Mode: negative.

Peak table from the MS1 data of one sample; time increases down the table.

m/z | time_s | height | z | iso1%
137.007 | 803 | 3.0e1 | - | -
101.926 | 803 | 1.1e1 | - | -
128.923 | 804 | 1.0e1 | - | -
101.939 | 804 | 8.2e0 | - | -
174.831 | 805 | 1.7e1 | - | -
325.176 | 806 | 1.5e1 | - | -
487.281 | 806 | 8.1e0 | - | -
172.834 | 806 | 3.9e1 | - | -
518.960 | 807 | 4.3e1 | - | -
312.173 | 807 | 1.2e1 | - | -
353.193 | 807 | 1.2e1 | - | -
299.254 | 808 | 2.3e1 | - | -
263.161 | 808 | 1.6e1 | - | -
114.936 | 809 | 1.5e1 | - | -
492.111 | 809 | 1.0e1 | - | -
135.898 | 810 | 7.1e0 | - | -
168.839 | 810 | 3.4e1 | - | -
293.175 | 810 | 1.3e1 | - | -
118.927 | 810 | 1.1e1 | - | -
653.253 | 811 | 1.2e1 | - | -
637.121 | 811 | 1.1e1 | - | -
136.889 | 811 | 2.5e1 | - | -
174.861 | 811 | 1.8e1 | - | -
117.927 | 812 | 3.5e1 | - | -
199.851 | 812 | 2.4e1 | - | -
101.935 | 812 | 1.1e1 | - | -
409.239 | 812 | 9.1e0 | - | -
206.973 | 812 | 7.1e0 | - | -
300.876 | 812 | 6.8e0 | - | -
125.876 | 812 | 6.3e0 | - | -
102.930 | 813 | 8.1e0 | - | -
136.893 | 813 | 1.5e1 | - | -
492.105 | 814 | 1.2e1 | - | -
216.855 | 814 | 1.0e1 | - | -
127.873 | 814 | 9.1e0 | - | -
100.931 | 814 | 5.8e1 | - | -
421.233 | 815 | 1.2e1 | - | -
477.198 | 815 | 9.1e0 | - | -
168.984 | 815 | 6.7e0 | - | -
178.975 | 816 | 9.1e0 | - | -
309.178 | 816 | 3.3e1 | - | -
137.008 | 816 | 2.8e1 | - | -
162.840 | 817 | 1.5e1 | - | -
113.923 | 817 | 1.1e1 | - | -
159.871 | 817 | 9.7e0 | - | -
112.984 | 817 | 1.4e1 | - | -
134.894 | 818 | 4.2e1 | - | -
339.202 | 818 | 2.2e1 | - | -
174.829 | 818 | 1.5e1 | - | -
306.744 | 818 | 6.1e0 | - | -
477.182 | 819 | 1.0e1 | - | -
492.120 | 819 | 7.1e0 | - | -
485.282 | 820 | 6.1e1 | - | -
123.902 | 820 | 1.0e1 | - | -
199.802 | 820 | 7.1e0 | - | -
325.179 | 821 | 2.6e1 | - | -
605.250 | 821 | 1.0e1 | - | -
176.859 | 821 | 1.3e1 | - | -
234.821 | 821 | 8.8e0 | - | -
483.267 | 822 | 1.3e1 | - | -
163.865 | 822 | 8.1e0 | - | -
160.840 | 822 | 7.1e0 | - | -
421.235 | 823 | 7.1e0 | - | -
518.955 | 823 | 3.4e1 | - | -
125.926 | 823 | 2.8e1 | - | -
102.936 | 823 | 1.1e1 | - | -
531.111 | 823 | 1.1e1 | - | -
339.193 | 824 | 2.8e1 | - | -
101.930 | 825 | 1.2e1 | - | -
477.183 | 825 | 8.1e0 | - | -
114.929 | 826 | 1.0e1 | - | -
925.244 | 826 | 6.1e0 | - | -
128.932 | 826 | 6.1e0 | - | -
180.861 | 827 | 1.3e1 | - | -
102.930 | 827 | 1.1e1 | - | -
326.191 | 827 | 7.1e0 | - | -
311.168 | 828 | 4.0e1 | - | -
172.833 | 828 | 3.8e1 | - | -
174.830 | 828 | 2.3e1 | - | -
339.198 | 828 | 1.4e1 | - | -
117.924 | 828 | 3.4e1 | - | -
161.866 | 828 | 7.9e0 | - | -
136.893 | 829 | 2.6e1 | - | -
199.855 | 829 | 2.1e1 | - | -
395.241 | 829 | 2.7e1 | - | -
200.851 | 830 | 1.8e1 | - | -
134.988 | 830 | 8.1e0 | - | -
312.180 | 830 | 9.1e0 | - | -
159.872 | 831 | 1.1e1 | - | -
168.835 | 831 | 3.3e1 | - | -
486.285 | 831 | 1.8e1 | - | -
605.237 | 831 | 1.6e1 | - | -
160.846 | 831 | 9.1e0 | - | -
114.934 | 832 | 1.6e1 | - | -
325.183 | 832 | 3.1e1 | - | -
112.985 | 833 | 1.9e1 | - | -
134.891 | 833 | 4.2e1 | - | -
168.838 | 834 | 3.2e1 | - | -
405.268 | 834 | 2.9e1 | - | -
406.261 | 835 | 1.3e1 | - | -
